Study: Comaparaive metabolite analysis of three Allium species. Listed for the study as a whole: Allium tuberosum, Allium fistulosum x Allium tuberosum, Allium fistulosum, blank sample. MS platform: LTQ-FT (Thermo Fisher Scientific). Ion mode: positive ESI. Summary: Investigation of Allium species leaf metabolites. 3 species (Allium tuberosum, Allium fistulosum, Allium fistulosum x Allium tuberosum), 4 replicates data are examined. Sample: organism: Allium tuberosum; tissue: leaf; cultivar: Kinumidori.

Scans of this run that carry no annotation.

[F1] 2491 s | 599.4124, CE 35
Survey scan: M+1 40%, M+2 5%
dominant [above 30% of base peak]: m/z 221.0982, 507.3221
intermediate [5-30%]: m/z 581.3221, 427.3041, 391.2073, 553.2610, 299.2912, 419.3921, 247.0937, 211.2616, 563.4531, 365.2705, 425.3022, 207.2184, 281.2245, 525.3676
minor [below 5%]: m/z 387.2430, 311.3445, 287.1193, 185.0968, 373.3724, 543.4153

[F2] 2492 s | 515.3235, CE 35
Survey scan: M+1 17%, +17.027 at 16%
dominant [above 30% of base peak]: m/z 501.0274, 500.0432, 499.0276
intermediate [5-30%]: m/z 293.0193, 497.1973, 424.9142
minor [below 5%]: m/z 276.9294, 425.9620, 498.0474, 367.0641, 260.9404, 483.0532, 278.0315

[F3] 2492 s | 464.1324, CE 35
dominant [above 30% of base peak]: m/z 445.3948, 194.9796, 209.0296
intermediate [5-30%]: m/z 454.9893, 446.3674, 402.3506, 448.8266, 357.2857, 193.1113, 409.1303, 383.0843, 436.1246, 297.1812, 324.8708, 403.3174, 371.8555, 407.1961, 418.0609, 211.0278, 252.8515, 380.9109, 386.0900

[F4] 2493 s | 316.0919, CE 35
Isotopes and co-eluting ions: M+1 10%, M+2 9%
dominant [above 30% of base peak]: m/z 297.9507
intermediate [5-30%]: m/z 260.9444, 224.1104, 274.2524, 272.9360, 308.1895, 307.1229, 288.2054, 274.9604, 295.3675, 251.0138, 286.1898, 281.8429, 284.2516
minor [below 5%]: m/z 246.8081, 271.9629, 168.9954, 281.1203, 299.1183, 225.2512, 270.1770, 279.2608

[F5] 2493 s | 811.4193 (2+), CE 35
dominant [above 30% of base peak]: m/z 736.5945, 680.5038
intermediate [5-30%]: m/z 679.8154, 788.4197, 737.4578, 1164.6329, 666.0777, 722.6203, 793.3104, 1065.5182, 1221.6079, 1165.5879, 1222.5708, 1066.5763
minor [below 5%]: m/z 994.4422, 727.6547, 802.0443

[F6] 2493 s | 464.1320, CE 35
dominant [above 30% of base peak]: m/z 445.4367, 195.1349, 454.4864, 194.0158, 402.2925, 209.0607
intermediate [5-30%]: m/z 450.0742, 428.1537, 446.4662, 207.0582, 309.3121, 440.7650, 150.1564, 436.5334, 343.8712, 456.9992, 417.8923, 371.1862, 313.8438, 421.0066, 392.1913, 439.0484

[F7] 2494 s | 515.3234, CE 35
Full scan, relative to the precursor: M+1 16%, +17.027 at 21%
dominant [above 30% of base peak]: m/z 501.0084, 500.1608
intermediate [5-30%]: m/z 499.0750, 424.9498, 293.1013, 497.0797, 498.2878, 277.0692
minor [below 5%]: m/z 425.9926, 367.1291, 469.0705

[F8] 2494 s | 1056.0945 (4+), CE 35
dominant [above 30% of base peak]: m/z 1301.0979, 1194.3389, 918.6780, 1191.7197, 1238.7654, 854.0380, 1215.4095, 1980.1964, 779.1759, 1162.2733, 1087.1606, 1037.3855, 1201.7336, 877.5275, 1205.9594, 1272.4937, 1023.3037, 713.0391, 1492.0588, 1263.7803
intermediate [5-30%]: m/z 1176.5052, 1179.1899

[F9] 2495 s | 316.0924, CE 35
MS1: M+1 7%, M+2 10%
dominant [above 30% of base peak]: m/z 298.1703, 297.2620
intermediate [5-30%]: m/z 261.0881, 288.1893, 284.2570, 190.2029, 224.0596, 274.8409, 280.2712, 256.3219, 273.8339, 177.0539, 223.1956, 159.1144
minor [below 5%]: m/z 242.1786, 295.8278, 294.2982, 300.0033, 307.1898, 147.1079, 129.0468, 302.2563

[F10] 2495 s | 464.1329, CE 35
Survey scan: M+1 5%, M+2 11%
dominant [above 30% of base peak]: m/z 445.3811, 209.0697, 446.3492, 402.2934, 324.2480, 195.1341, 448.9801, 417.7751
intermediate [5-30%]: m/z 431.7259, 208.2529, 447.7099, 193.1887, 425.2942, 268.2744, 227.1918, 455.9768, 296.3080, 373.4168, 438.8676, 357.2413, 436.1241, 296.9470

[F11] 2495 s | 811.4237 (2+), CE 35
dominant [above 30% of base peak]: m/z 736.5983, 680.1121
intermediate [5-30%]: m/z 737.5015, 788.1698, 1164.5671, 722.7108, 1165.5388, 681.0146, 1065.4930, 665.8333, 793.6241, 1221.5925, 801.6583, 1166.6003, 994.4608
minor [below 5%]: m/z 1222.5581, 1066.5021, 666.4583, 727.7182

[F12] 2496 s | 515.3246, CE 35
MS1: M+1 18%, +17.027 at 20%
dominant [above 30% of base peak]: m/z 501.0266, 500.0273
intermediate [5-30%]: m/z 499.0714, 497.1121, 292.9954, 424.9505, 498.4055, 276.9581
minor [below 5%]: m/z 367.1219, 461.5134, 261.0895, 425.8695, 469.3003

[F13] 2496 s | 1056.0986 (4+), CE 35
dominant [above 30% of base peak]: m/z 1185.6677, 795.9236, 980.0897, 703.3324, 876.3958, 943.0408, 991.4208, 1214.8892, 1020.6882, 1184.2217, 910.1779, 480.3276, 1272.1840, 1810.0212, 766.4020, 1194.7401, 1980.3739, 1301.1147, 1239.5823, 918.9795, 1117.8796
intermediate [5-30%]: m/z 1294.3447

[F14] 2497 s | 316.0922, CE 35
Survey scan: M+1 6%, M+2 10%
dominant [above 30% of base peak]: m/z 298.2578, 260.9561, 307.1139
intermediate [5-30%]: m/z 224.1108, 307.9525, 280.1876, 288.2387, 287.1268, 283.1547, 284.0998, 289.2661, 273.0554, 308.6951, 136.1536, 235.2139, 260.0280, 299.1012, 242.2007, 250.9681, 261.9478, 300.7098, 294.2804

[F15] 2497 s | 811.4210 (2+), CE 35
dominant [above 30% of base peak]: m/z 736.6088, 680.0958
intermediate [5-30%]: m/z 737.4831, 1164.5195, 788.1106, 1165.5868, 680.8903, 723.0970, 793.6306, 666.4963, 722.3817, 1221.5830, 789.1410
minor [below 5%]: m/z 665.8148, 1065.4355, 1222.5422, 994.4905, 801.7031, 728.1335, 1066.5039, 1166.5995

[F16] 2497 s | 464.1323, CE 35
dominant [above 30% of base peak]: m/z 402.3845, 324.0642, 194.9785, 209.2121, 446.3742, 324.7125, 194.1727, 454.8473, 448.8893, 417.8077
intermediate [5-30%]: m/z 211.0477, 431.3179, 390.0270, 456.0050, 298.1141, 419.9286, 321.1810, 427.4342, 208.2273, 296.9026, 207.2604, 403.3211

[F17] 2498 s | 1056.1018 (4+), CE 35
dominant [above 30% of base peak]: m/z 1239.0012, 918.6127, 1506.9517, 1193.6971, 1309.6736, 1042.5812, 1273.7195, 935.6741, 1272.0537, 1184.8816, 1495.2216, 1669.8757, 998.4741, 1308.3983, 409.2269, 855.3943, 915.8450, 1021.4965, 1313.3809, 1012.8717, 1978.0935, 869.8948

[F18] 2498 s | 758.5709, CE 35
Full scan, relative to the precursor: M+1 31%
dominant [above 30% of base peak]: m/z 518.0449, 515.9811, 517.3098, 739.9505, 441.9327
intermediate [5-30%]: m/z 443.8862, 502.1830, 442.8908, 429.0706, 503.1454, 427.9276, 427.0356, 413.1819, 396.9136, 659.6759, 501.2917
minor [below 5%]: m/z 395.9929, 672.1088, 592.1804, 496.3597, 411.2502, 722.2233

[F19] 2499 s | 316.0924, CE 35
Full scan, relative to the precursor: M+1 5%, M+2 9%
dominant [above 30% of base peak]: m/z 298.1436, 260.9930
intermediate [5-30%]: m/z 224.1894, 273.0543, 223.2159, 308.3723, 259.9671, 284.3107, 280.1484, 288.1481, 204.2580, 275.0468, 102.9809, 262.8969, 286.1743, 198.0541, 246.2638
minor [below 5%]: m/z 135.1021, 298.9967, 137.1180, 268.9435, 206.8345

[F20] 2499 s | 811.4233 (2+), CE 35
dominant [above 30% of base peak]: m/z 736.6179, 680.1229
intermediate [5-30%]: m/z 737.6545, 788.1102, 1164.5726, 666.1726, 1165.5551, 681.0038, 723.0735, 793.2046, 1221.6467, 722.3718, 1065.5415, 801.7070, 1222.6771, 789.0489
minor [below 5%]: m/z 1066.6050, 794.0949, 994.4798, 1166.5862, 727.6697

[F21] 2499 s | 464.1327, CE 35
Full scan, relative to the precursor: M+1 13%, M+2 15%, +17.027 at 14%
dominant [above 30% of base peak]: m/z 195.0030, 324.3955, 208.8298, 446.0801, 193.1580, 445.2928
intermediate [5-30%]: m/z 454.3999, 402.4544, 448.4634, 446.7182, 194.0795, 436.1758, 357.1955, 427.3827, 449.3069, 418.2932, 268.0318, 431.1497, 403.1597, 243.7389, 404.4203, 328.2260

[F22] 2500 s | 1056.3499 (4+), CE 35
dominant [above 30% of base peak]: m/z 1271.7910, 914.5764, 1508.7909, 1516.9337, 894.9635, 957.8993, 1013.2266, 1288.1775, 1378.3475, 937.4844
intermediate [5-30%]: m/z 777.0531, 1038.6514, 650.2424, 777.7540, 478.2318, 647.2952, 725.4764, 893.4032

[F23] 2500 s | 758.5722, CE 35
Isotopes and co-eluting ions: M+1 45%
dominant [above 30% of base peak]: m/z 517.9580, 517.0176, 516.0254
intermediate [5-30%]: m/z 443.8954, 740.0632, 441.9042, 442.9258, 429.0306, 502.2828, 426.9562, 428.0213, 503.2031
minor [below 5%]: m/z 395.0068, 412.9935, 410.9790, 478.4702

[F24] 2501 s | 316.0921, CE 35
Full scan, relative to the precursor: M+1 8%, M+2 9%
dominant [above 30% of base peak]: m/z 298.1620, 261.0883
intermediate [5-30%]: m/z 224.1166, 300.2028, 278.9769, 273.2755, 256.3083, 288.1231, 306.8824, 294.2431, 275.1583, 274.3332, 218.2668, 292.7458, 255.1678, 133.0028, 185.0820
minor [below 5%]: m/z 148.0947, 237.8376, 229.8620, 270.2449, 283.0301

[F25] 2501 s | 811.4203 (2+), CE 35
dominant [above 30% of base peak]: m/z 737.0313, 680.1342, 736.3148, 788.1286
intermediate [5-30%]: m/z 1164.5774, 666.0418, 722.6691, 681.1179, 1165.5499, 1065.4874, 1221.6511, 793.1608, 801.9861, 793.9599, 1222.5709, 788.9609, 737.9788, 994.4288, 1066.5735, 1166.6796, 727.6577
minor [below 5%]: m/z 723.6100

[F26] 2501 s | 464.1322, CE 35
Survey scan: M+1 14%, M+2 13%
dominant [above 30% of base peak]: m/z 195.1101, 445.4706, 324.1821, 209.1536, 193.0640, 454.9469, 421.4391, 446.7858, 418.2530, 420.7075
intermediate [5-30%]: m/z 211.0557, 267.1394, 431.8538, 440.9840, 455.7416, 449.0897, 297.8376, 194.0488, 227.1518, 405.4877, 236.1587, 243.7411

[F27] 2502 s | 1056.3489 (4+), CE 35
dominant [above 30% of base peak]: m/z 1272.2690, 1194.4124, 1301.2515, 853.1418, 1239.2817, 579.4265, 918.2634
intermediate [5-30%]: m/z 1271.6199, 1195.3677, 1978.8378, 1138.9021, 1263.0806, 1344.1449, 1880.1112, 1472.6271, 844.5695, 508.5011, 1041.3470, 789.7747, 650.6106, 1292.1797, 1630.0673

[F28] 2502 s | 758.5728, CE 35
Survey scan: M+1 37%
dominant [above 30% of base peak]: m/z 518.1569, 515.9818, 517.1119, 441.9093, 740.0142, 443.9839
intermediate [5-30%]: m/z 442.9405, 429.0338, 427.0547, 496.3800, 501.2660, 428.0098, 503.0626, 394.9927, 502.2462, 397.0505
minor [below 5%]: m/z 722.7932, 412.9514, 411.9930

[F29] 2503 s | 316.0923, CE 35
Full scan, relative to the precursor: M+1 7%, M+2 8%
dominant [above 30% of base peak]: m/z 298.1826, 297.0247
intermediate [5-30%]: m/z 288.1996, 261.0139, 273.1779, 280.0471, 287.1407, 223.9890, 304.8125, 274.8446, 308.3330, 294.1086, 299.1360, 271.9349, 290.9389, 270.2186, 255.3190, 285.1305, 258.1972, 260.1873
minor [below 5%]: m/z 188.1782, 274.1887

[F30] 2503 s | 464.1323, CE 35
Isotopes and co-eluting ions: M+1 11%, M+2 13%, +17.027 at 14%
dominant [above 30% of base peak]: m/z 195.0925, 446.3618, 445.3657, 440.7857, 209.0647, 267.1874, 449.0682, 193.1745, 373.0381
intermediate [5-30%]: m/z 447.9551, 453.8719, 243.2824, 455.1710, 425.0461, 411.7199, 208.1485, 268.2586, 361.1747, 460.3996, 404.0651, 447.1430, 194.0511

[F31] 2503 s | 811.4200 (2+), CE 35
dominant [above 30% of base peak]: m/z 736.6022, 680.0861
intermediate [5-30%]: m/z 788.0952, 737.4832, 1164.5923, 722.6741, 666.0858, 681.0059, 1165.5679, 1065.4896, 801.7419, 793.2479, 728.0113, 1221.5061, 1222.6519
minor [below 5%]: m/z 1066.5842, 994.6276, 794.0909, 789.0582, 1166.5291, 723.5152

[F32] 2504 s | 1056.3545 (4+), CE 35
dominant [above 30% of base peak]: m/z 1271.6814, 822.2003, 1185.4062, 757.2246, 1464.8638, 853.5923, 1272.4600, 1808.7260, 1033.5599, 1629.5796, 789.0222, 1264.8652, 1101.1794, 1038.5156, 319.2679, 1215.3301, 1229.6266, 1194.7903, 485.5897, 855.3240, 567.3000, 786.1503

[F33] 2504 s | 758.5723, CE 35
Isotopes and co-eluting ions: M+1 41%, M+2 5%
dominant [above 30% of base peak]: m/z 518.1072, 516.0850, 739.9390
intermediate [5-30%]: m/z 441.9152, 517.2476, 444.0189, 442.9539, 427.0361, 429.0342, 502.2706, 427.9897, 496.4234, 503.2052
minor [below 5%]: m/z 740.5529, 501.1132, 412.2298, 413.2731, 553.3133

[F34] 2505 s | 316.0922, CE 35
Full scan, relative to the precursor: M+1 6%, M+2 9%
dominant [above 30% of base peak]: m/z 298.0640, 297.2946
intermediate [5-30%]: m/z 307.2544, 261.1641, 288.2982, 308.1253, 284.2249, 274.8796, 270.2051, 271.0857
minor [below 5%]: m/z 272.9894, 293.8024, 223.2157, 156.8946, 246.0934, 262.1078, 279.1459, 286.1016, 283.2148

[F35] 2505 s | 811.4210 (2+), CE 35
dominant [above 30% of base peak]: m/z 737.0397, 736.3156, 679.8909, 680.5242
intermediate [5-30%]: m/z 788.1640, 1164.5369, 722.6242, 666.1288, 1165.6117, 801.6313, 1065.4742, 1221.5878, 728.0569, 793.5255, 789.0539, 1066.5135, 1222.6472, 994.4848, 723.4539
minor [below 5%]: m/z 794.1810, 792.8956, 308.2505

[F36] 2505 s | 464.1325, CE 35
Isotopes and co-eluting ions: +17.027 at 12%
dominant [above 30% of base peak]: m/z 209.1559, 195.1776, 445.3961, 446.4394, 454.6637, 194.0717, 427.9771, 447.9572, 267.1751, 208.0918, 206.9668, 211.1340, 431.5238
intermediate [5-30%]: m/z 337.2570, 279.7047, 371.2728, 427.2277, 193.1287, 449.0526, 357.2599, 418.9018, 415.4936

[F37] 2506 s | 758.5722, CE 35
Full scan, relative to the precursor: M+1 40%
dominant [above 30% of base peak]: m/z 518.1879, 517.2132, 516.0251, 740.0805
intermediate [5-30%]: m/z 441.9396, 443.9083, 428.1853, 429.1667, 442.9094, 427.1736, 396.9960, 496.4313
minor [below 5%]: m/z 501.4342, 394.9954, 502.9731, 502.2858, 478.4170

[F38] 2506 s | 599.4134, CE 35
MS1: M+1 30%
dominant [above 30% of base peak]: m/z 221.1649, 507.3164, 581.3674
intermediate [5-30%]: m/z 391.2278, 427.3182, 299.2707, 287.2017, 203.1356, 563.3734, 247.2634, 211.1585, 419.3842, 365.3748, 453.3478, 373.3402
minor [below 5%]: m/z 281.3031, 181.0950, 235.2800, 209.1699, 233.1216, 207.2579, 441.3802

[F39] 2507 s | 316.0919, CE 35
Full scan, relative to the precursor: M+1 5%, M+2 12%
dominant [above 30% of base peak]: m/z 298.1780
intermediate [5-30%]: m/z 306.8834, 288.2379, 261.1088, 308.2364, 294.3611, 280.2849, 287.2981, 224.0322, 284.3263, 299.1105, 286.2115, 285.2110, 231.1730
minor [below 5%]: m/z 177.0130, 133.0061, 256.2022, 252.1244, 120.8484, 167.1012, 272.1512, 270.2964

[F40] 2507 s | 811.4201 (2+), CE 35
dominant [above 30% of base peak]: m/z 736.5833
intermediate [5-30%]: m/z 680.5917, 679.8493, 788.1447, 737.4040, 1164.5881, 666.1589, 722.6705, 793.7339, 1165.5615, 1065.4636, 1221.5751, 801.6989, 789.0213
minor [below 5%]: m/z 1222.6173, 792.8250, 1066.4124, 1166.6632, 738.0775, 994.3859, 308.1666

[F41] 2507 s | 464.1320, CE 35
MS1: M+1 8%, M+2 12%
dominant [above 30% of base peak]: m/z 209.0669, 446.1608, 194.9542, 422.2584, 444.7972, 194.0370, 447.3224
intermediate [5-30%]: m/z 211.1191, 399.3044, 324.7122, 436.3730, 267.9305, 210.0827, 382.9355, 449.0444, 193.0872, 308.1050, 456.6817, 454.2738, 236.1455, 418.0641, 213.8517

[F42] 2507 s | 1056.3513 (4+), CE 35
dominant [above 30% of base peak]: m/z 1172.3005, 1195.5237, 942.4679, 918.5667, 1157.4661, 772.4991, 1037.4943, 1272.1399, 885.2329, 1039.4348, 1038.6135, 1120.5410, 1709.4271, 914.6017, 904.6472, 909.3262, 1210.7905, 684.5160, 522.3479
intermediate [5-30%]: m/z 1554.0560, 478.5132, 801.7981

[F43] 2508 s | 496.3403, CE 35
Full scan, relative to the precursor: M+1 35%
dominant [above 30% of base peak]: m/z 478.3706, 184.1458

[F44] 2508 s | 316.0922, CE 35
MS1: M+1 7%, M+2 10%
dominant [above 30% of base peak]: m/z 298.1182, 260.9618
intermediate [5-30%]: m/z 297.2517, 280.2534, 288.1849, 284.3560, 278.9172, 224.0900, 307.1034, 270.1698, 132.9322, 162.0697, 298.9969, 151.0473, 216.2765, 299.9816
minor [below 5%]: m/z 274.9629, 255.8409, 198.1353, 287.3068, 223.1842, 95.0552

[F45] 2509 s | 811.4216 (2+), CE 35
dominant [above 30% of base peak]: m/z 736.4152, 737.0439, 679.8301, 680.4841
intermediate [5-30%]: m/z 1164.5891, 666.0164, 722.6658, 788.5771, 1165.6180, 787.8431, 1065.5029, 793.2122, 801.6652, 1222.6765, 1221.5392, 737.8883, 728.1223, 1066.5127, 994.3643, 794.1117, 995.4970, 1166.6497

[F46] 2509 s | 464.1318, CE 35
dominant [above 30% of base peak]: m/z 445.4295, 195.1717, 446.4251, 208.9478, 324.0664, 427.4923
intermediate [5-30%]: m/z 208.0765, 431.2870, 193.1100, 436.3015, 426.7523, 448.8797, 193.7746, 226.8753, 267.0846, 425.2731, 456.0116, 422.2208, 320.9330, 408.4717, 419.6873, 342.2556

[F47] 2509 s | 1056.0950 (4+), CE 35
dominant [above 30% of base peak]: m/z 876.3223, 1012.9697, 1229.6084, 782.5226, 1004.6124, 918.5291, 920.3492, 1251.3519, 1272.5459, 839.4463, 1038.4976, 1194.1149, 1580.5200, 638.2255, 1473.3452, 360.2227, 1191.6316, 1039.5166, 1423.5892, 1463.5034, 1721.7433, 840.2726

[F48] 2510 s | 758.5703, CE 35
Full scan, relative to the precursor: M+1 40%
dominant [above 30% of base peak]: m/z 518.1392, 517.0356, 515.9589, 740.0060, 443.9271
intermediate [5-30%]: m/z 442.0314, 426.8689, 429.0554, 502.2626, 442.8802, 503.0527, 428.0198
minor [below 5%]: m/z 413.0625, 492.9250, 741.0291, 738.1089

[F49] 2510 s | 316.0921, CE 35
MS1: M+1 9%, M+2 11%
dominant [above 30% of base peak]: m/z 298.0815, 307.3035
intermediate [5-30%]: m/z 274.2380, 224.1403, 279.1340, 261.0797, 283.3017, 273.1920, 297.2356, 270.2170, 274.9466, 244.9753, 261.8942, 223.0219, 287.2498, 308.9686, 288.1753, 284.2827, 197.2043, 189.0430
minor [below 5%]: m/z 122.1021, 260.3162

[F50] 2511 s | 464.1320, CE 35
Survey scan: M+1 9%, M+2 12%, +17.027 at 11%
dominant [above 30% of base peak]: m/z 445.4707, 446.3629, 195.0217, 209.0916
intermediate [5-30%]: m/z 193.0467, 448.9900, 454.8060, 206.9922, 227.0242, 418.0809, 417.2464, 443.0150, 207.8692, 423.3932, 268.0064, 405.3820, 447.1955, 447.9393, 420.1726, 194.1259, 211.1144, 434.2079

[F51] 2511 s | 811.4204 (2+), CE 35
dominant [above 30% of base peak]: m/z 736.6018, 680.0732
intermediate [5-30%]: m/z 788.1257, 737.5358, 1164.4958, 722.5293, 681.0353, 1165.5310, 1065.4626, 666.5360, 1221.5906, 665.7977, 793.6274, 801.7132
minor [below 5%]: m/z 789.0222, 1222.5476, 994.3943, 727.7159, 792.9250, 1066.3944

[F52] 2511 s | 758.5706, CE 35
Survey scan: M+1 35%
dominant [above 30% of base peak]: m/z 518.1405, 516.0288, 517.1259, 740.1987, 443.9697, 441.9454, 429.0641
intermediate [5-30%]: m/z 443.0530, 502.3134, 427.9710, 426.9155, 739.5220, 413.1550, 395.0916, 503.2094
minor [below 5%]: m/z 397.0579, 592.1331, 590.2927, 496.4359, 478.4872, 705.2198, 575.5046

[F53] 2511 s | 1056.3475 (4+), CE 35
dominant [above 30% of base peak]: m/z 1272.0532, 853.4646, 1041.6312, 1259.4146, 1301.1580, 1149.5702
intermediate [5-30%]: m/z 888.5876, 1281.7344, 993.2136, 1939.2220, 1239.3035, 796.2740, 1086.2263, 834.0538, 918.4056, 1038.4319, 804.3182, 907.8516, 852.7777, 537.2961, 1373.8585, 1576.8458

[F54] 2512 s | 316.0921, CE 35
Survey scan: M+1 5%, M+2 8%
dominant [above 30% of base peak]: m/z 298.1948, 261.0865, 294.2755, 306.8755
intermediate [5-30%]: m/z 272.8865, 288.1595, 307.8773, 280.3036, 255.1435, 275.0311, 224.1048, 300.8322, 284.1657, 288.8877, 223.1801, 251.8065, 233.9851, 277.0762, 279.0609, 182.9656
minor [below 5%]: m/z 147.0437, 251.0925

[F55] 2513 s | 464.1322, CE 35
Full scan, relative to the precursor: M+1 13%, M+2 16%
dominant [above 30% of base peak]: m/z 195.1476, 445.3934, 209.1483, 446.2679
intermediate [5-30%]: m/z 226.9846, 417.3960, 449.0220, 324.7466, 193.0868, 194.0284, 208.1128, 383.8254, 461.0234, 461.9593, 431.2122, 430.0228, 464.1369, 425.3765, 435.1919, 362.0345, 207.1714, 337.0263

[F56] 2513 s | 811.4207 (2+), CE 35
dominant [above 30% of base peak]: m/z 736.6138, 680.1548
intermediate [5-30%]: m/z 788.1277, 1164.5076, 737.6331, 666.0738, 722.6724, 1165.5632, 1065.4187, 681.1100, 793.6640, 1221.6082, 801.7374
minor [below 5%]: m/z 1066.4449, 994.4092, 789.1520, 727.7503, 792.7820, 1222.6124, 1166.6985, 723.5072

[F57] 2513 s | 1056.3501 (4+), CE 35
dominant [above 30% of base peak]: m/z 1272.2550, 1239.0283, 918.5242, 1215.4945, 853.3301, 919.2589, 1193.9838, 1194.7529, 964.6578, 1260.0541
intermediate [5-30%]: m/z 1471.3724, 1350.2296, 1259.3772, 1506.9868, 409.3254, 1301.1118, 1344.2360, 1177.7925, 1228.6754, 1073.5415, 1978.7762, 1211.6245

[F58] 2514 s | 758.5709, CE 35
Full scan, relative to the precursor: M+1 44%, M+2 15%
dominant [above 30% of base peak]: m/z 518.0492, 516.9961, 516.0286, 443.9866, 740.0659
intermediate [5-30%]: m/z 441.8842, 442.9606, 429.1683, 428.2205, 502.4602, 427.0550, 496.3004, 740.8029, 410.8727, 413.2396, 478.5372
minor [below 5%]: m/z 592.4056

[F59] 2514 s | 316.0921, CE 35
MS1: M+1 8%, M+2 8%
dominant [above 30% of base peak]: m/z 298.1055, 297.2206, 260.9634
intermediate [5-30%]: m/z 307.1025, 224.1224, 307.7440, 197.2344, 288.1559, 191.2167, 151.1671, 287.1800, 279.8058, 250.2213, 285.0900, 132.8616, 294.3103
minor [below 5%]: m/z 301.3228, 272.2667, 161.0993, 181.0077, 246.1696, 162.1698

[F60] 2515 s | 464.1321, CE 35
dominant [above 30% of base peak]: m/z 194.8434, 445.8025, 209.0623, 192.9987
intermediate [5-30%]: m/z 432.2972, 418.3636, 446.5101, 409.0970, 208.2340, 428.4723, 211.0872, 448.9130, 371.2483, 440.8618, 447.7893, 372.4579, 436.2258, 226.8784, 431.2112, 324.7775, 419.8362, 438.0328

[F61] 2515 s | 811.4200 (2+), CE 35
dominant [above 30% of base peak]: m/z 736.5703
intermediate [5-30%]: m/z 680.6237, 679.8548, 788.1900, 737.4941, 1164.5667, 722.6597, 666.0975, 1165.5426, 1065.4963, 793.1743, 1066.4655, 794.1899
minor [below 5%]: m/z 1221.5884, 802.0926, 728.2122, 727.4221, 1222.5894, 994.5053, 789.1712, 801.4648

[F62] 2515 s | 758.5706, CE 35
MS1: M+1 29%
dominant [above 30% of base peak]: m/z 518.0992, 516.0698, 739.8978
intermediate [5-30%]: m/z 496.3030, 443.9579, 516.9848, 441.9933, 428.3176, 443.0222, 502.3624, 428.9540, 575.4063, 413.0543, 520.2567, 478.3547, 650.4409
minor [below 5%]: m/z 397.0031, 645.9975, 419.1934, 427.1095, 324.7924

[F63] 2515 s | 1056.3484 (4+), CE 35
dominant [above 30% of base peak]: m/z 1272.2834, 1215.5175, 1193.8589, 1149.5725, 1301.2145, 918.6635
intermediate [5-30%]: m/z 1098.5939, 853.6737, 1216.1882, 971.1548, 587.5487, 919.5786, 1038.1915, 409.2952, 532.3979, 839.2812, 992.1415, 1878.3655, 508.1149, 782.5433, 1273.4913, 1486.1743
